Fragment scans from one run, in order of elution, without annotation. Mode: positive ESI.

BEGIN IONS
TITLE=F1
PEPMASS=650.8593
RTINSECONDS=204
70.0592 13
155.0872 17
173.1309 51
183.1426 17
201.1257 53
203.1377 11
211.1460 11
213.0901 32
214.0829 15
215.1380 16
217.1363 17
223.0820 13
230.1151 100
231.1178 13
235.1448 12
240.1698 14
244.1354 18
245.1300 17
252.1391 18
254.1532 11
298.1861 12
300.1871 19
328.7522 11
333.1469 12
337.2292 46
342.2242 11
365.2174 39
395.2868 15
END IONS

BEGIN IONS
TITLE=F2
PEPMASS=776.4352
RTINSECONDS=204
86.0984 7
111.0876 8
120.0793 12
197.1293 16
215.1400 14
229.1519 8
230.1158 21
243.1377 9
244.1254 7
245.1132 100
246.1201 14
296.1979 12
297.2108 8
308.1977 9
329.1915 9
331.1591 7
342.1922 20
345.1902 7
367.2671 10
395.2791 8
397.2473 8
455.2648 10
496.3040 9
517.2487 7
583.3250 30
707.4155 9
725.4133 8
757.3550 7
END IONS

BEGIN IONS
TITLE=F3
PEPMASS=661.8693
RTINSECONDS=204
70.0698 8
136.0752 7
169.1369 15
197.1280 22
199.1103 13
201.1169 10
209.0944 13
217.1272 10
229.1427 11
230.1080 11
244.1313 13
245.1167 100
246.1216 24
296.1883 16
298.1750 21
342.1837 14
345.7115 12
372.1868 9
397.2386 29
398.2454 17
427.2718 9
455.2557 25
458.2646 8
472.2920 8
486.2605 9
496.3210 12
583.3148 20
584.3260 8
END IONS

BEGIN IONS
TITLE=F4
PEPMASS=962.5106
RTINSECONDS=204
120.0835 16
155.0839 12
199.1097 30
217.1298 52
223.1128 22
227.1033 65
245.1283 22
247.1462 12
268.1761 15
316.1643 15
326.1740 100
327.1775 28
342.1690 15
374.1601 18
387.2304 25
415.2341 18
428.2255 16
471.2204 15
472.2377 14
473.2376 19
513.3083 17
542.2941 18
548.2714 88
549.2709 33
570.2968 32
740.4011 16
792.3905 35
793.3958 20
END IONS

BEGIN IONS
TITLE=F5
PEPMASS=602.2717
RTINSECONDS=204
70.0645 25
102.0553 9
116.0701 19
120.0803 9
155.9981 10
168.0855 10
183.1130 15
188.0748 8
195.0795 9
199.1422 14
211.1497 9
217.1385 100
218.1361 11
227.0743 10
245.1238 30
263.1375 16
270.1750 9
312.1378 8
317.2173 9
325.1103 8
340.1310 49
341.1285 9
342.1729 9
365.2260 13
371.1946 10
417.2019 9
459.2612 10
521.2574 11
END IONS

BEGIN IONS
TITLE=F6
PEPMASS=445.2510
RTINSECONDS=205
70.0664 8
72.0795 10
119.0450 14
120.0804 10
127.0876 13
136.0761 82
155.0824 34
155.1553 6
195.1150 10
202.0127 6
217.1346 100
218.1374 8
229.1541 70
230.1552 9
233.1351 6
235.1460 16
240.1385 11
245.1283 34
246.1303 14
252.1381 9
257.1304 6
263.1410 9
286.1764 31
287.1764 12
302.1559 7
383.2273 19
384.2334 6
399.1948 15
END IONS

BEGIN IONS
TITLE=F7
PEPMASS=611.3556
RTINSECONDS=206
86.0916 6
120.0818 10
147.0699 6
167.1200 7
169.1342 14
171.1486 6
181.0953 6
195.1186 16
197.1301 13
212.1038 7
217.1349 11
245.1143 100
246.1177 12
294.1770 9
295.1869 6
296.1981 24
342.1813 8
355.1645 8
367.2726 6
379.2289 6
395.2685 15
427.2743 8
455.2647 11
472.3052 6
486.2592 7
492.3159 8
583.3213 8
584.3189 6
END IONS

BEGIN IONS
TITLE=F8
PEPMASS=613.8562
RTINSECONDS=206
120.0844 16
155.1124 9
169.1357 72
171.1475 21
181.0931 11
195.1117 21
197.1271 46
199.1130 18
209.0968 10
217.1305 16
228.1029 15
229.1509 23
244.1285 14
245.1179 100
246.1205 10
247.1610 13
296.1949 27
314.1820 12
342.1767 27
343.1917 11
344.1849 12
360.2003 12
395.2661 12
453.2132 12
455.2687 12
456.2544 15
583.3193 21
584.3202 10
END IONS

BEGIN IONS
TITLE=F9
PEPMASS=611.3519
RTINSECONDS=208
120.0782 23
169.1342 24
171.1507 100
175.0903 14
183.1513 18
197.1271 14
199.1350 70
217.1283 20
227.1036 34
229.1534 16
230.1107 24
242.1386 16
245.1228 34
247.1330 17
296.1967 19
299.2142 15
327.2083 16
342.1848 42
344.1780 31
345.1880 19
395.2610 15
427.2675 14
455.2670 41
484.7251 15
492.2906 14
555.3406 22
583.3199 34
584.3347 30
END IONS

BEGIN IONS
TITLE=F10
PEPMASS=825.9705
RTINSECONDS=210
183.1471 10
197.1323 19
199.1077 28
215.1382 22
217.1332 18
218.1348 10
227.1024 37
230.1155 17
245.1289 17
296.1991 36
298.1749 18
331.1599 25
342.1800 15
344.1798 100
345.1789 13
367.2684 11
383.0153 10
395.2713 16
397.2409 18
427.2745 12
455.2598 11
486.2897 11
497.3144 10
525.2966 10
534.2875 10
583.3268 29
626.3583 13
725.4243 13
END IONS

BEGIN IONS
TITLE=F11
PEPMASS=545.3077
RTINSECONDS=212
86.0905 14
120.0805 15
127.0835 19
136.0733 15
155.0833 38
173.1268 95
183.1448 12
201.1247 77
202.1255 11
203.1314 12
217.1341 26
229.1555 100
230.1563 32
233.1248 10
235.1506 10
245.1294 33
261.1266 29
263.1390 12
286.1776 51
287.1787 19
298.1740 10
300.1918 24
378.9344 10
383.2278 46
384.2339 14
392.7058 10
409.1949 12
484.8512 11
END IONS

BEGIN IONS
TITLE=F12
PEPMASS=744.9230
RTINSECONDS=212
70.0645 14
155.0787 20
157.1038 13
169.1338 79
170.1386 16
183.1458 25
215.1430 16
217.1264 20
229.1542 100
230.1499 18
231.1153 13
233.1323 55
244.1293 16
245.1212 21
254.1493 24
261.1244 65
279.1400 21
284.1260 18
328.1977 15
338.1345 79
339.1523 25
399.2505 17
404.7458 14
409.2018 42
410.2087 21
437.2004 64
467.2731 14
625.3731 24
END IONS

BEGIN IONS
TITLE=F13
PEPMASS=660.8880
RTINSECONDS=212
70.0661 17
120.0803 18
169.1318 49
183.1144 14
195.1147 17
197.1298 38
199.1084 75
217.1316 23
227.0999 48
229.1163 29
245.1249 40
246.1272 17
295.1895 26
295.6909 14
296.1944 96
297.2007 20
342.1838 34
344.1858 100
345.1855 32
358.2118 13
395.2665 23
455.2609 26
456.2494 13
472.2844 19
486.2651 18
492.3134 16
583.3242 22
584.3174 13
END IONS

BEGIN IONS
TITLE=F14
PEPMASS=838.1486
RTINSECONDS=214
70.0652 6
169.1351 6
195.1157 5
198.1267 4
217.1343 8
226.1205 15
245.1154 100
246.1172 8
296.1945 4
308.1967 4
340.1611 12
342.1830 10
355.1586 5
356.1566 5
391.2249 4
409.2402 4
453.2477 15
454.2427 4
455.2614 9
472.2896 7
523.2793 4
537.2943 5
583.3284 13
584.3229 7
635.3547 4
638.3530 6
653.3606 8
654.3649 5
END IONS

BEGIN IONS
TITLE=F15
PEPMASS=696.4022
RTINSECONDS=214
86.0981 13
141.1027 9
155.1178 20
167.1194 11
169.1324 13
171.1489 7
195.1164 28
200.1395 42
211.1444 12
217.1353 8
228.1329 18
245.1168 100
246.1201 13
296.1886 14
310.1912 8
339.2010 8
342.1817 25
358.1899 8
368.1943 10
391.2321 11
408.2559 8
427.2747 9
455.2689 13
472.2841 8
473.2970 8
583.3165 19
620.3303 11
638.3477 14
END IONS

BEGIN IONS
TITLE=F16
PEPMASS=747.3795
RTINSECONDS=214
70.0658 10
136.0680 4
169.1346 6
194.1194 3
201.1172 3
217.1295 3
226.1199 3
227.1017 4
229.1514 8
231.1104 5
233.1297 100
234.1344 9
261.1251 35
262.1240 9
279.1451 7
338.1361 6
345.2071 3
346.2182 4
346.8982 3
372.1878 12
376.1900 25
377.1846 7
409.1913 4
438.2266 3
441.2470 4
456.3297 4
469.2477 10
490.2845 4
END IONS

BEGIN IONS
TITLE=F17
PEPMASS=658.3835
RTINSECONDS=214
70.0593 34
167.1208 25
169.1247 26
183.1381 18
195.1153 22
197.1265 37
211.1449 46
215.1383 18
217.1301 21
226.1531 16
227.1141 17
229.1251 33
245.1189 100
246.1255 18
247.1365 14
296.1981 27
326.2035 41
342.1791 32
344.1866 25
367.2645 16
402.2369 14
436.2407 14
455.2555 21
505.3110 15
555.3204 17
583.3146 39
584.3269 17
594.3358 14
END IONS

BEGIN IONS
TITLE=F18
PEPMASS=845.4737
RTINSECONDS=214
155.1159 7
169.1382 9
183.1514 9
201.1338 7
226.1225 18
227.1111 11
233.1612 9
245.1128 100
246.1221 18
274.1079 6
291.1438 9
296.2011 9
340.1623 30
341.1717 7
342.1733 7
356.1800 7
373.1642 9
395.2545 7
408.2101 11
425.2385 10
453.2474 32
454.2447 12
455.2623 10
522.2402 9
537.2906 10
583.3208 13
610.3229 8
636.3403 7
END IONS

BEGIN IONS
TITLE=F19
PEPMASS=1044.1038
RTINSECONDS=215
70.0646 4
148.0573 9
169.1335 3
195.1153 5
209.0951 4
245.1134 100
246.1195 12
247.1200 4
296.1956 3
308.1958 6
342.1808 10
343.1805 5
355.1613 5
356.1480 4
358.2101 4
373.1792 7
374.1729 3
409.2420 5
427.2830 5
455.2616 10
472.2938 5
486.2619 4
555.3310 6
583.3218 23
584.3279 5
638.3505 7
827.4363 8
828.4337 4
END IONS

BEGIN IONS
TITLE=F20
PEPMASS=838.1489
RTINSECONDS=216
120.0806 5
197.1308 6
217.1314 4
226.1194 14
245.1153 100
246.1177 14
294.1809 4
296.2010 4
308.1971 5
340.1646 19
342.1794 13
355.1588 4
373.1730 4
391.2263 4
409.2444 5
425.2542 6
427.2657 7
453.2453 20
455.2652 11
472.2929 5
537.2924 4
555.3239 4
583.3269 14
584.3267 4
635.3420 4
638.3475 5
639.3481 4
653.3604 8
END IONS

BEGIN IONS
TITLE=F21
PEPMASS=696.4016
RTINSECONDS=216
183.1475 18
197.1274 10
200.1424 41
208.1102 12
217.1341 37
227.0999 10
228.1389 11
245.1160 100
246.1151 12
296.1925 20
308.1888 13
310.6819 12
320.1765 11
342.1832 25
359.2057 11
365.2164 12
388.1977 10
391.2275 15
409.2440 16
427.2771 16
455.2658 15
462.2860 10
472.2829 10
486.2676 17
556.3219 10
583.3210 39
584.3282 30
620.3477 16
END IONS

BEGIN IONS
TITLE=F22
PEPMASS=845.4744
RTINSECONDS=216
70.0647 13
169.1320 15
173.1290 7
197.1268 7
198.1305 13
199.1066 9
201.1264 8
209.0956 13
217.1416 10
226.1143 15
229.1573 13
243.1463 11
245.1138 100
246.1132 34
296.1958 16
308.1910 8
340.1652 50
376.1980 7
408.2036 8
409.7246 8
422.2434 17
425.2477 10
453.2491 15
454.2492 12
455.2569 18
492.2820 8
584.3168 13
843.4095 12
END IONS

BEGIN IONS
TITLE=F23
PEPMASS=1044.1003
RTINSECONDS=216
126.0512 5
148.0563 4
209.0966 7
211.1372 4
228.1278 4
245.1140 100
246.1142 21
277.1664 3
308.1911 17
342.1758 6
343.1762 5
344.1852 7
355.1612 9
356.1636 5
357.1511 4
360.1770 3
373.1773 6
391.2268 4
427.2602 3
453.2353 3
455.2658 13
472.2852 7
473.2910 4
486.2726 5
583.3195 10
584.3323 6
827.4410 6
829.4453 5
END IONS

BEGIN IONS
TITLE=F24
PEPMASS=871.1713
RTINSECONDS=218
70.0636 12
120.0778 10
195.1119 10
197.1246 11
199.1059 22
217.1248 13
226.1194 12
227.1039 36
229.1235 17
230.1149 16
245.1297 15
296.1976 15
308.1958 11
340.1618 33
342.1804 21
343.1850 15
344.1796 100
345.1870 20
409.2425 13
425.2394 12
427.2681 12
453.2400 26
455.2572 19
540.2796 13
555.3257 11
583.3206 45
638.3451 12
653.3550 20
END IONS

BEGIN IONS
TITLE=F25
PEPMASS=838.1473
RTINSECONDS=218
70.0646 18
101.0626 10
217.1375 11
226.1188 34
227.1075 9
243.1010 10
245.1127 100
246.1181 19
276.1588 13
295.1926 9
296.1966 9
312.1904 9
326.2044 9
340.1624 25
342.1802 42
343.1802 11
367.2756 9
409.2447 22
410.2303 10
426.2505 10
453.2516 14
455.2632 15
486.2711 9
495.8040 9
496.3062 10
523.2512 16
583.3207 35
638.3441 12
END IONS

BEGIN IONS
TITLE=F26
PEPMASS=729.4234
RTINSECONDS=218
120.0835 18
155.1166 22
169.1352 19
181.0918 18
183.1168 35
197.1265 20
198.1272 17
199.1057 47
200.1391 88
217.1351 58
227.1019 40
228.1400 53
229.1208 28
245.1337 29
342.1819 51
343.1802 20
344.1818 100
345.1881 28
368.1968 43
427.2646 20
455.2594 27
456.2613 17
472.2911 35
537.3077 17
583.3264 45
584.3209 24
620.3236 24
638.3412 30
END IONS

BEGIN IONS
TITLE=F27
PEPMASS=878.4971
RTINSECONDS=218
101.0725 15
167.1201 21
173.1327 20
197.1292 21
199.1078 25
212.1027 15
226.1232 29
227.1020 37
245.1144 12
296.1991 30
312.1580 15
324.1833 15
340.1621 47
344.1828 100
345.1823 16
375.7155 14
391.2280 22
395.2639 15
408.2138 13
427.2618 20
453.2452 19
454.2372 12
472.2258 23
486.2701 21
523.2479 14
537.3065 22
545.7991 13
583.3165 15
END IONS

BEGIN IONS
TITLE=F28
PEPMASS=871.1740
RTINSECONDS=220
197.1267 12
199.1079 20
217.1324 10
226.1205 22
227.1034 40
229.1198 13
245.1284 11
247.1284 8
296.1960 11
326.1719 7
340.1628 39
342.1821 18
344.1816 100
345.1864 15
358.2072 8
409.2401 9
425.2449 13
427.2719 8
453.2435 31
454.2382 8
455.2643 14
472.2803 11
537.3025 6
555.3262 7
583.3222 24
584.3270 10
638.3513 7
653.3616 9
END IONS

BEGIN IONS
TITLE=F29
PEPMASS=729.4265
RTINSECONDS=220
155.1203 19
167.1163 16
169.1367 21
195.1105 26
197.1278 18
199.1118 46
200.1378 92
217.1315 14
227.1047 74
228.1306 35
229.1276 27
245.1307 22
308.1960 32
314.1851 16
326.1696 16
342.1831 38
344.1797 100
345.1850 27
358.2143 14
359.2012 17
368.2088 19
455.2662 65
456.2693 17
472.2827 23
486.2804 21
583.3218 43
584.3219 27
638.3510 17
END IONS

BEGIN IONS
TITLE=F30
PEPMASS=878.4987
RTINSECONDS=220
70.0645 11
116.0708 11
173.1280 17
197.1197 12
198.1276 12
199.1143 11
226.1213 37
227.1048 31
229.1174 11
230.1228 16
270.1435 12
296.1904 22
297.2006 14
308.1992 17
313.1472 15
340.1604 43
342.1803 15
344.1837 100
345.1897 14
425.2533 16
453.2413 38
455.2551 11
474.7448 11
475.2309 11
537.2938 14
583.3223 21
636.3300 12
653.3650 18
END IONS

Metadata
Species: Pseudomonas aeruginosa
MS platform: microTOF LC
Preparation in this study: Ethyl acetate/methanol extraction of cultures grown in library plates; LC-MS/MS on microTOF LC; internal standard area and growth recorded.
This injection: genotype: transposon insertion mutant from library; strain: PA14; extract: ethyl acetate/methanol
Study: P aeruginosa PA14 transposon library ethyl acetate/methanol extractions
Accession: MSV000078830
